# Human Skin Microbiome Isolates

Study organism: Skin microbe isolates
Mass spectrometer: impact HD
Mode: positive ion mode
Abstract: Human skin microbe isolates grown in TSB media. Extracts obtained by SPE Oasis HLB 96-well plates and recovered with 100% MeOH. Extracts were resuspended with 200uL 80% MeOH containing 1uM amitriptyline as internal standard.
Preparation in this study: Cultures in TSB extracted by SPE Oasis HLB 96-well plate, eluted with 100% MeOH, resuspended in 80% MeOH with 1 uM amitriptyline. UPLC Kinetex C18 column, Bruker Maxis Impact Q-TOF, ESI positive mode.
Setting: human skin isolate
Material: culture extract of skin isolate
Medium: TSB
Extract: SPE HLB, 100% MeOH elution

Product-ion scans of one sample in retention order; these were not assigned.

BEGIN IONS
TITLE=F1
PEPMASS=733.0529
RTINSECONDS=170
644.0103 15
641.5050 3
641.0005 4
624.0335 4
623.0311 15
622.0295 100
602.0221 12
397.0222 7
386.0122 8
377.0084 58
223.0308 3
167.0008 11
148.9891 37
130.9769 43
END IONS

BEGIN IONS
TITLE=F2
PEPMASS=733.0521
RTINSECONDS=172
644.0136 16
641.0026 5
624.0359 4
623.0326 14
622.0288 100
602.0258 10
397.0200 6
386.0149 12
377.0081 58
376.6909 3
166.9999 12
148.9887 32
131.9795 3
130.9765 47
END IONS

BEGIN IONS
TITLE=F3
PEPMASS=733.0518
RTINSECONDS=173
697.9854 3
644.0124 16
640.9979 5
623.0330 17
622.0283 100
602.0223 11
397.0228 6
386.0127 12
377.0087 58
223.0327 3
167.0012 15
148.9885 30
130.9769 49
112.9628 3
END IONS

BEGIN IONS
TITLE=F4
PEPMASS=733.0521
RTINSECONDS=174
697.9980 3
644.0081 18
641.0002 3
623.0292 14
622.0284 100
603.0182 2
602.0208 10
397.0230 4
386.0116 8
377.0087 46
223.0302 2
167.0007 8
148.9887 25
130.9764 38
END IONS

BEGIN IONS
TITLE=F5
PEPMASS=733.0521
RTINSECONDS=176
697.9950 4
645.0145 3
644.0098 14
641.0003 5
623.0266 14
622.0287 100
602.0210 13
397.0199 5
386.0140 10
377.0078 53
167.0012 14
148.9890 33
130.9763 39
112.9623 3
END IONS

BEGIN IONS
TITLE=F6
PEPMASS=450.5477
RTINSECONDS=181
359.1651 9
223.0308 14
206.0220 11
205.0199 29
187.0076 27
167.0027 21
148.9888 88
130.9759 100
112.9638 18
END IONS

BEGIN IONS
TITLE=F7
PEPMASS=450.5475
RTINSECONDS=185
223.0331 29
207.0318 11
205.0213 30
191.0008 11
187.0067 61
167.0666 9
167.0037 18
148.9894 98
130.9761 100
129.0770 18
END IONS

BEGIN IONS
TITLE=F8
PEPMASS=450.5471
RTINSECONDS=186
224.0349 12
223.0321 45
205.0186 68
187.0085 77
167.0016 15
150.9838 10
148.9896 71
130.9767 100
112.9635 12
110.0444 12
100.9640 23
82.9504 20
END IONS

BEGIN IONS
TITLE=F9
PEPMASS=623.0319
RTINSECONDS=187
623.0313 98
558.0147 34
541.0070 10
540.0038 100
477.9857 41
475.9896 24
455.9827 22
415.9662 14
413.9708 16
393.9630 25
351.9503 10
331.9441 15
289.9305 9
287.9353 6
END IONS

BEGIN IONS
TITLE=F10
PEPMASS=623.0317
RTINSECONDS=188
623.0317 96
558.0150 33
541.0042 11
540.0036 100
477.9847 43
475.9891 28
457.9782 6
455.9823 21
415.9659 14
413.9695 17
393.9635 26
351.9511 10
331.9440 14
289.9306 9
END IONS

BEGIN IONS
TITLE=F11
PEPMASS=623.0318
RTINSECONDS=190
623.0316 96
558.0143 32
541.0061 10
540.0038 100
477.9852 41
475.9898 23
457.9785 6
455.9823 21
415.9657 14
413.9706 15
393.9634 25
351.9510 10
331.9443 14
289.9311 8
END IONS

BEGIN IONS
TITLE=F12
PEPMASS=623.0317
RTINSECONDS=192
623.0310 98
558.0147 33
541.0059 10
540.0037 100
477.9844 39
475.9898 23
457.9781 7
455.9829 21
415.9661 14
413.9704 15
393.9634 26
351.9512 9
331.9442 15
289.9312 9
END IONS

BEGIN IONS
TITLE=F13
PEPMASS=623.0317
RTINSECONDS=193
623.0316 94
558.0159 32
541.0063 10
540.0038 100
477.9852 41
475.9894 25
457.9787 7
455.9830 21
415.9667 16
413.9707 16
393.9638 26
351.9518 10
331.9436 14
289.9305 7
END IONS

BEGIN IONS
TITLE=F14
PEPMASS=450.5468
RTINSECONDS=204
377.0109 13
302.1149 12
223.0343 55
206.0266 19
205.0202 53
187.0074 60
168.9951 14
167.0000 24
148.9888 69
130.9763 100
112.9630 13
110.0435 18
END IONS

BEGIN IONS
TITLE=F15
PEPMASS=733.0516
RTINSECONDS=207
644.0116 25
640.9987 4
623.0309 14
622.0278 100
602.0219 9
397.0217 6
386.0128 7
377.0087 54
223.0333 4
166.9996 15
150.9849 4
148.9893 34
130.9768 41
112.9623 5
END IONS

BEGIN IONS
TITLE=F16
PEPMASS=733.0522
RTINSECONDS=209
697.9944 5
645.0215 6
644.0086 25
641.0021 7
623.0291 19
622.0282 100
602.0248 13
397.0180 6
386.0121 7
377.0089 65
223.0302 6
167.0016 17
148.9900 31
130.9773 43
END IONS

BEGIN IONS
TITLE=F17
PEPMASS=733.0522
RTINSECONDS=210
697.9868 4
644.0127 25
640.9933 4
623.0300 17
622.0286 100
602.0229 9
397.0224 8
386.0137 7
377.0080 59
376.6984 4
223.0341 4
167.0025 8
148.9899 31
130.9765 40
END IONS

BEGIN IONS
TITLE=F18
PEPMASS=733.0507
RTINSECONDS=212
645.0126 4
644.0126 28
623.0316 12
622.0295 100
602.0221 14
397.0222 7
386.0167 9
377.0084 50
223.0300 4
168.9947 4
167.0018 13
149.9915 4
148.9893 30
130.9770 36
END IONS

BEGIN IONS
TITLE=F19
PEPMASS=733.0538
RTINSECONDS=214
645.0185 6
644.0096 23
623.0305 20
622.0291 100
602.0215 16
397.0206 6
386.0127 14
377.0088 61
168.9971 4
166.9989 10
150.9842 4
148.9894 39
130.9767 41
70.0317 3
END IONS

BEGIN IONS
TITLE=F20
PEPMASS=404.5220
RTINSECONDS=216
182.9771 17
177.0286 15
167.0011 33
164.9619 58
148.9907 50
146.9505 16
130.9756 100
END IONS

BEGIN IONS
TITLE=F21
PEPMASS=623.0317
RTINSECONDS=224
623.0316 95
558.0143 35
541.0073 10
540.0045 100
477.9850 39
475.9898 25
457.9803 7
455.9829 22
415.9663 15
413.9707 16
393.9636 26
351.9503 10
331.9436 15
289.9315 8
END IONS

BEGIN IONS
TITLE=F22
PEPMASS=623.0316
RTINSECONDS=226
623.0316 92
558.0154 34
541.0072 11
540.0037 100
477.9850 39
475.9892 25
457.9783 7
455.9829 21
415.9664 15
413.9701 16
393.9634 24
351.9507 9
331.9439 14
289.9308 9
END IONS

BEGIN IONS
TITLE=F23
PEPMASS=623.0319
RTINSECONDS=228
623.0315 92
558.0143 32
541.0057 10
540.0037 100
477.9850 40
475.9890 24
457.9794 6
455.9829 20
415.9659 15
413.9705 17
393.9637 25
351.9506 11
331.9436 14
289.9307 9
END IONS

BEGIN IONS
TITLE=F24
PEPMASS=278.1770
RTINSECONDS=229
278.1758 24
233.1159 70
218.0913 64
205.0825 49
204.0747 31
203.0670 28
192.0721 19
191.0663 100
179.0652 35
178.0571 28
155.0631 38
117.0435 63
105.0416 56
91.0245 41
END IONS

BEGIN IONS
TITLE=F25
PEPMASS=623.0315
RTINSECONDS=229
623.0312 93
558.0142 32
541.0064 12
540.0038 100
477.9852 39
475.9895 23
455.9826 22
415.9659 14
413.9701 15
393.9637 25
351.9513 10
331.9434 14
289.9313 9
269.9232 7
END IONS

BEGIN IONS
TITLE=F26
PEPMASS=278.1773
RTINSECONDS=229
278.1767 27
233.1159 59
218.0920 72
205.0827 47
204.0747 36
203.0670 26
192.0715 26
191.0662 100
179.0644 32
178.0570 29
155.0629 38
117.0431 69
105.0418 50
91.0244 41
END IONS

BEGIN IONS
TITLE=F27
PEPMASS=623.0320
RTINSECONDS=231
623.0312 98
558.0150 34
541.0062 10
540.0043 100
477.9854 41
475.9895 24
457.9793 7
455.9824 21
415.9661 15
413.9708 16
393.9632 24
351.9515 10
331.9435 15
289.9312 9
END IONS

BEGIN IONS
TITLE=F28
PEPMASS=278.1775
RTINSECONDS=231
278.1777 26
233.1159 62
218.0923 65
205.0829 51
204.0740 39
203.0673 32
191.0662 100
179.0653 37
178.0573 28
155.0631 38
129.0449 23
117.0432 67
105.0417 56
91.0241 49
END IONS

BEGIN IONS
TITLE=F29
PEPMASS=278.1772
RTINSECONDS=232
278.1756 22
233.1165 47
218.0918 65
205.0819 39
204.0745 31
203.0676 23
192.0715 21
191.0659 100
179.0652 29
178.0574 22
155.0632 23
117.0429 65
105.0412 38
91.0245 37
END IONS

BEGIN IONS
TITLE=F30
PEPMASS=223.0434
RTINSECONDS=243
214.9715 6
210.9924 16
209.9940 12
208.9942 100
207.0154 44
196.9564 10
191.9842 4
190.9812 58
178.9457 5
169.0115 9
151.0053 6
148.9891 10
130.9782 11
73.0157 7
END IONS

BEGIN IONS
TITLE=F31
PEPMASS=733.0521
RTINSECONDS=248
645.0105 7
644.0079 53
641.0065 10
623.0394 11
622.0285 100
602.0195 15
386.0158 13
377.0084 41
168.9965 6
166.9986 7
166.9589 6
150.9843 6
148.9888 28
130.9769 41
END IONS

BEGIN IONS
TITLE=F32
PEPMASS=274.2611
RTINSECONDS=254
274.2614 100
257.2550 5
256.2497 26
233.1172 2
230.2308 3
230.1207 2
218.0942 2
212.2197 4
106.0593 10
102.0627 7
98.9453 2
98.0290 2
88.0456 11
70.0309 3
END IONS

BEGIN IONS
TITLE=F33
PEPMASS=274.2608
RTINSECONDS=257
274.2611 100
257.2490 5
256.2476 24
212.9892 7
130.9764 8
106.0574 6
88.0456 10
70.0320 11
END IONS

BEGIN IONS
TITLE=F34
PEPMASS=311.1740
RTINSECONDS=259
237.0954 17
210.1050 10
209.0990 100
192.0927 3
191.0852 13
181.1013 12
181.0274 6
177.0717 3
155.0607 3
153.0317 33
130.9755 7
125.0342 6
111.0165 12
109.0021 3
END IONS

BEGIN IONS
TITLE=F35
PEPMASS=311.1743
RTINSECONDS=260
237.0947 10
210.1025 9
209.1002 100
191.0856 15
181.1029 8
163.0902 3
153.0314 20
148.9900 3
141.0656 3
135.0203 4
130.9737 3
125.0342 6
111.0164 16
107.0214 3
END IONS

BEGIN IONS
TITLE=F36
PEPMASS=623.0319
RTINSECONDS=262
623.0308 88
558.0148 33
541.0070 9
540.0037 100
477.9853 36
475.9892 25
457.9787 6
455.9825 21
415.9658 14
413.9712 17
393.9636 26
351.9506 9
331.9438 12
289.9315 7
END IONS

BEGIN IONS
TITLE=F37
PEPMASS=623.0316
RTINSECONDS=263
623.0319 99
558.0143 35
541.0059 11
540.0036 100
477.9849 39
475.9895 26
455.9818 21
415.9657 15
413.9702 16
393.9631 24
351.9512 11
331.9435 13
289.9316 7
269.9235 6
END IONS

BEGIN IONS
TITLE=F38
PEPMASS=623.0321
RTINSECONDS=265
623.0317 95
558.0153 32
541.0052 11
540.0043 100
477.9854 40
475.9897 27
457.9789 7
455.9828 22
415.9663 15
413.9699 18
393.9637 25
351.9510 10
331.9443 13
289.9304 9
END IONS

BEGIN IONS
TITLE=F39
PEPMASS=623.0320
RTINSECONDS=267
623.0320 100
558.0146 32
541.0070 11
540.0040 99
477.9856 42
475.9901 25
457.9784 8
455.9831 21
415.9675 15
413.9706 17
393.9641 25
351.9507 10
331.9438 16
289.9309 9
END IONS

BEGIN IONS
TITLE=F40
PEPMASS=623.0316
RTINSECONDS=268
623.0311 93
558.0154 32
541.0060 11
540.0039 100
477.9850 37
475.9893 24
457.9791 8
455.9824 22
415.9659 16
413.9705 15
393.9638 25
351.9511 10
331.9433 13
289.9305 8
END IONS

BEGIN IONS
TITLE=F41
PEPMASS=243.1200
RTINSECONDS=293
243.1209 8
154.0502 15
153.0475 7
152.9844 12
139.9821 13
134.9734 19
124.0608 5
120.0528 25
116.9591 45
98.9460 100
98.0312 12
END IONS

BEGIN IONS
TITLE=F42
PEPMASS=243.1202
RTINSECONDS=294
243.1205 14
154.0511 19
153.0408 6
134.9727 14
120.9523 5
120.0553 22
116.9591 41
98.9468 100
98.0301 16
70.0321 10
END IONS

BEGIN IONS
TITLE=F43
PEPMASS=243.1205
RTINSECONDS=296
172.0903 6
154.0519 20
153.0462 8
134.9707 19
120.0546 38
116.9599 35
103.0264 6
98.9464 100
98.0312 10
70.0304 11
END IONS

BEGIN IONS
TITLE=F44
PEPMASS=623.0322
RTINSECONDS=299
623.0322 100
558.0151 34
541.0075 11
540.0037 99
477.9857 38
475.9901 25
457.9788 6
455.9828 22
415.9662 15
413.9711 15
393.9640 25
351.9521 9
331.9438 14
289.9312 7
END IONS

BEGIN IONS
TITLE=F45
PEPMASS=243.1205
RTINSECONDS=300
243.1233 4
154.0505 22
152.9842 7
148.9929 5
134.9697 12
124.0610 8
120.0552 24
116.9600 28
98.9461 100
98.0298 7
70.0324 7
END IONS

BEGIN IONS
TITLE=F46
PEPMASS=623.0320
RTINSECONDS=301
623.0318 95
558.0156 34
541.0056 12
540.0040 100
477.9855 41
475.9894 25
457.9786 8
455.9827 21
415.9660 15
413.9710 18
393.9631 28
351.9518 11
331.9442 14
289.9313 8
END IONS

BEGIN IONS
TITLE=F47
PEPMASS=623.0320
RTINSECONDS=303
623.0312 93
558.0148 31
541.0052 10
540.0036 100
477.9856 38
475.9896 26
457.9788 8
455.9830 21
415.9662 15
413.9701 18
393.9640 25
351.9504 9
331.9444 12
289.9315 9
END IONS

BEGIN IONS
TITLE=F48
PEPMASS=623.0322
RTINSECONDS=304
623.0319 97
558.0148 36
541.0074 11
540.0040 100
477.9854 42
475.9897 27
457.9784 6
455.9831 21
415.9664 15
413.9706 15
393.9639 29
351.9507 10
331.9441 15
289.9309 9
END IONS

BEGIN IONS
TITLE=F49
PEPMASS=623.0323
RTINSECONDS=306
623.0320 90
558.0153 35
541.0070 11
540.0045 100
477.9851 38
475.9898 24
457.9802 6
455.9829 21
415.9669 14
413.9699 16
393.9642 24
351.9515 10
331.9442 15
289.9305 9
END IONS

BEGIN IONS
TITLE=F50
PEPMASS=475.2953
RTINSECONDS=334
473.3437 14
419.2229 7
364.1669 27
363.1624 90
308.1018 10
307.0977 98
252.0344 14
251.0320 100
END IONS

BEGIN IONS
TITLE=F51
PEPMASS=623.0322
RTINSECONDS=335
623.0318 100
558.0156 32
541.0060 11
540.0045 98
477.9860 36
475.9907 26
457.9797 7
455.9832 22
415.9653 15
413.9705 14
393.9642 22
351.9518 10
331.9437 13
289.9311 8
END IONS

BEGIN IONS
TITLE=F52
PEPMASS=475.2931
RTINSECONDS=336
473.3433 6
420.2340 3
419.2256 3
365.1649 2
364.1661 18
363.1629 68
309.1094 4
308.1011 13
307.0989 91
269.0423 2
253.0320 2
252.0364 9
251.0319 100
147.0916 3
END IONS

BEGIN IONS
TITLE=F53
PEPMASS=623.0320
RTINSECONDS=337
623.0318 90
558.0151 33
541.0062 11
540.0035 100
477.9856 37
475.9900 25
457.9786 7
455.9828 19
415.9665 14
413.9709 17
393.9636 24
351.9521 12
331.9439 14
289.9299 9
END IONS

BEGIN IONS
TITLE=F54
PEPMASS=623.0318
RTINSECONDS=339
623.0315 82
558.0144 31
541.0066 11
540.0044 100
477.9848 39
475.9892 23
457.9809 6
455.9830 20
415.9660 15
413.9707 15
393.9631 23
351.9513 10
331.9442 14
289.9308 8
END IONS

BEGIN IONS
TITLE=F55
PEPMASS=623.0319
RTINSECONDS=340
623.0306 100
558.0140 28
541.0054 10
540.0038 98
477.9853 35
475.9897 20
457.9785 6
455.9820 21
415.9648 15
413.9704 13
393.9631 21
351.9511 9
331.9441 12
289.9315 7
END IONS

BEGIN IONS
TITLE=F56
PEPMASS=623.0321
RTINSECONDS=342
623.0312 85
558.0155 31
541.0060 10
540.0040 100
477.9856 38
475.9886 20
457.9782 6
455.9828 19
415.9658 16
413.9704 15
393.9634 25
351.9521 8
331.9433 12
269.9241 6
END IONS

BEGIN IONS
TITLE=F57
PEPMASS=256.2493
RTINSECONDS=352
256.2488 100
158.1336 6
144.1148 3
116.0799 6
102.0632 22
93.0402 3
88.0459 7
83.0548 5
END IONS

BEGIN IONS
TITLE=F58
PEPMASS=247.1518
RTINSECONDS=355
165.0898 8
154.0517 9
149.0647 5
148.0651 17
130.9786 5
124.0610 100
120.0564 11
END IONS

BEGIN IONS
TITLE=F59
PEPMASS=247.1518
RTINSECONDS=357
165.0904 12
154.0510 24
148.0633 31
125.0645 8
124.0614 100
120.0544 17
107.0314 10
105.0410 5
98.0303 5
83.0306 5
END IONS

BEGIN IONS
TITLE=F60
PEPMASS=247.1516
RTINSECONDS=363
165.0924 6
154.0513 10
148.0629 32
125.0658 3
124.0611 100
120.0556 7
107.0321 9
END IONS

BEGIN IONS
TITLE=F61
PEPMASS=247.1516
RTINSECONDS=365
165.0907 8
154.0499 11
148.0637 24
125.0646 4
124.0613 100
120.0548 11
107.0321 8
83.0299 4
70.0335 5
END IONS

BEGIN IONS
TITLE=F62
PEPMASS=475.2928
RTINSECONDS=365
364.1639 14
363.1626 58
308.1006 9
307.0984 95
252.0367 19
251.0320 100
200.9319 8
172.9603 6
128.9237 5
104.9639 10
END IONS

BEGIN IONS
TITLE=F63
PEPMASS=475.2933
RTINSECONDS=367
364.1681 14
363.1633 51
323.1480 5
308.1048 18
307.0983 78
253.0375 5
252.0318 12
251.0326 100
147.0962 5
128.9299 7
104.9657 14
END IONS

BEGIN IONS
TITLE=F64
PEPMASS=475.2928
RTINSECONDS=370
364.1641 11
363.1636 50
308.1042 11
307.0988 83
252.0349 14
251.0328 100
172.9602 5
104.9631 5
END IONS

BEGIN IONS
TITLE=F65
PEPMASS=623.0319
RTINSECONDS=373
623.0314 87
558.0155 30
541.0062 13
540.0040 100
477.9856 38
475.9896 24
457.9794 6
455.9844 20
415.9670 13
413.9710 15
393.9638 22
351.9518 9
331.9443 12
289.9306 8
END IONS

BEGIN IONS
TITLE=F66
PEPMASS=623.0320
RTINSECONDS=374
623.0318 97
558.0149 35
541.0089 11
540.0045 100
477.9857 39
475.9901 26
457.9783 7
455.9825 22
415.9664 12
413.9704 17
393.9646 24
351.9509 11
331.9438 14
289.9313 10
END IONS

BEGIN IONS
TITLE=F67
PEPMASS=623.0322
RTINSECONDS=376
623.0316 100
558.0158 34
541.0073 11
540.0042 91
477.9856 36
475.9896 26
457.9797 6
455.9834 24
415.9658 14
413.9708 18
393.9647 24
351.9512 10
331.9445 13
289.9317 9
END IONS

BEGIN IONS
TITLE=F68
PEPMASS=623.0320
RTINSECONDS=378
623.0310 94
558.0149 32
541.0068 10
540.0038 100
477.9862 38
475.9896 27
455.9830 22
415.9662 13
413.9705 17
393.9627 25
351.9514 10
331.9441 15
289.9315 10
269.9237 6
END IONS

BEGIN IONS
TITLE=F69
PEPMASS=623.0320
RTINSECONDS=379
623.0316 93
558.0162 31
541.0067 9
540.0039 100
477.9854 38
475.9892 25
457.9796 7
455.9830 23
415.9648 13
413.9703 17
393.9644 25
351.9514 10
331.9438 13
289.9309 8
END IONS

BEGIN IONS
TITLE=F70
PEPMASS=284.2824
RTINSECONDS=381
284.2815 100
228.2178 4
144.1143 5
135.0923 4
102.0636 9
100.0475 6
97.0718 5
93.0385 6
88.0452 21
END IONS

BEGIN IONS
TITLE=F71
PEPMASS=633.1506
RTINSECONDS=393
633.1506 100
630.3447 2
357.0567 3
355.0614 2
329.2371 2
285.9935 2
228.9654 2
223.0464 2
214.9507 4
200.9335 2
185.8649 2
184.8680 3
END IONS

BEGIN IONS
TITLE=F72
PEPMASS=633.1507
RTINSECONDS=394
633.1519 100
358.0585 2
357.0612 2
356.0572 2
329.2295 8
301.0458 2
299.0516 2
225.0323 3
223.0448 3
214.9527 2
200.9354 2
73.0151 2
END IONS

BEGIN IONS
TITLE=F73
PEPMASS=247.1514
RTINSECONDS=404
189.0939 2
165.0903 7
154.0509 3
148.0640 22
124.0614 100
120.0543 4
107.0319 12
END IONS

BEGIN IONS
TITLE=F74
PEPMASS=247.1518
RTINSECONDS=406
189.0927 3
165.0910 9
148.0644 24
125.0644 3
124.0608 100
120.0574 7
107.0331 12
83.0292 5
END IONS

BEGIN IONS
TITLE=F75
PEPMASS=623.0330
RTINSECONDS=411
623.0316 96
558.0146 31
541.0063 12
540.0034 100
477.9861 36
475.9905 24
457.9810 8
455.9828 19
415.9652 13
413.9706 12
393.9633 23
351.9516 10
331.9445 14
289.9304 8
END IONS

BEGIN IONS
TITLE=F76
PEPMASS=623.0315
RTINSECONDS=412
623.0319 96
558.0133 27
541.0048 12
540.0041 100
477.9848 40
475.9903 23
457.9778 6
455.9833 21
415.9681 14
413.9687 16
393.9637 21
351.9507 8
331.9436 13
311.9374 6
END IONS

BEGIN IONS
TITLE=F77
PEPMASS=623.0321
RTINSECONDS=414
623.0316 100
558.0148 28
541.0087 9
540.0034 89
478.9880 5
477.9838 31
475.9881 20
457.9798 6
455.9816 18
415.9659 14
413.9727 11
393.9642 20
331.9427 12
289.9308 7
END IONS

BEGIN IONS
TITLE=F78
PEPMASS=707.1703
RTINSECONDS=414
707.1709 100
705.4692 1
705.3913 1
663.4549 2
607.3891 6
552.3232 2
551.3300 4
495.2601 4
359.0172 2
357.0581 2
356.0588 2
300.0514 2
214.9483 3
184.8690 3
END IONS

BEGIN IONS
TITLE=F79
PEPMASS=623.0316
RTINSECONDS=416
623.0325 100
558.0155 31
541.0069 13
540.0032 97
477.9865 30
475.9874 19
457.9771 8
455.9805 17
415.9647 15
413.9710 12
393.9632 22
351.9505 11
331.9431 11
289.9292 9
END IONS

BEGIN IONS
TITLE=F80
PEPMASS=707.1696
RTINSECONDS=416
707.1715 100
705.5200 3
705.3715 4
663.4590 4
608.3926 7
607.3917 13
552.3439 3
551.3270 6
496.2684 3
495.2594 8
266.8756 2
254.9662 4
228.9648 3
186.9766 3
END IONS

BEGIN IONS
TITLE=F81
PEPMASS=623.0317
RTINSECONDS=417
623.0325 98
558.0150 29
541.0078 12
540.0042 100
477.9851 35
475.9913 24
455.9825 19
415.9657 14
413.9714 14
393.9630 21
373.9529 7
351.9508 10
331.9455 9
289.9282 7
END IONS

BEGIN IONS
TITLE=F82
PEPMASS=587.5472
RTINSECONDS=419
587.5464 100
585.5207 2
558.0055 3
520.2601 19
519.2596 58
346.7842 3
285.8058 2
240.9504 2
237.0939 2
184.8694 9
172.9595 2
158.9407 2
123.0156 3
104.9639 3
END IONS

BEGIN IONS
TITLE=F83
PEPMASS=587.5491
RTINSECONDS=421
587.5483 100
585.5346 1
585.4345 3
558.0116 1
521.2708 2
520.2621 14
519.2595 35
284.8103 2
239.1124 1
226.8576 2
186.9794 1
184.8706 3
172.9590 2
END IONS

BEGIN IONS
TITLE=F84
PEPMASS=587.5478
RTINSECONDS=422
587.5474 100
585.5309 1
585.4274 2
521.2662 2
520.2623 10
519.2579 29
226.8616 1
214.9481 1
186.9751 1
184.8705 5
182.8741 1
158.9453 1
104.9635 2
END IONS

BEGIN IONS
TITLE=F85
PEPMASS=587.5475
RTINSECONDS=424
587.5479 100
585.4368 3
558.0135 1
521.2576 2
520.2637 9
519.2587 20
346.7800 1
284.8037 1
266.8770 1
252.8579 1
184.8697 3
104.9639 1
END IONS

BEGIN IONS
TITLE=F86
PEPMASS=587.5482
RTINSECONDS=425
587.5482 100
585.5336 1
585.4868 1
585.4366 2
558.0215 1
521.2746 1
520.2622 9
519.2573 24
226.8611 1
200.9306 1
184.8679 2
172.9560 1
132.9604 1
104.9644 1
END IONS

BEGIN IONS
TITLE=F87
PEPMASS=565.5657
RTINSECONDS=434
565.5628 7
563.3687 10
327.3284 16
311.3007 24
310.3011 85
309.3158 6
299.2930 22
283.2703 23
282.2662 100
281.2831 15
267.2552 7
214.9516 6
184.8697 19
104.9644 10
END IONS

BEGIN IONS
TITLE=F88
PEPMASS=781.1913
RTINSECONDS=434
781.1913 100
587.5590 2
357.0596 2
255.1045 2
240.9499 2
226.9345 2
223.0470 2
200.9345 2
116.1158 6
104.9647 2
END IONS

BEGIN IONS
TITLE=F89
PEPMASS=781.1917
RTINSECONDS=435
781.1902 100
779.5283 2
587.5453 2
519.2588 2
357.0601 3
356.0634 4
284.9992 2
281.0465 2
223.0462 3
214.9524 2
124.0604 2
116.1156 2
END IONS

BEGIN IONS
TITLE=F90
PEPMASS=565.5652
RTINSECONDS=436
563.3778 11
563.3411 6
327.3256 26
311.3023 21
310.2987 91
309.3183 12
300.2992 9
299.2957 18
283.2706 31
282.2667 100
281.2811 9
214.9503 7
184.8681 12
104.9632 11
END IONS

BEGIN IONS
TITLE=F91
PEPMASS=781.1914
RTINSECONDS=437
781.1924 100
777.5996 8
254.9744 6
240.9529 6
223.0422 6
214.9483 14
186.9745 7
184.8687 7
172.9581 16
116.1169 20
90.9470 7
END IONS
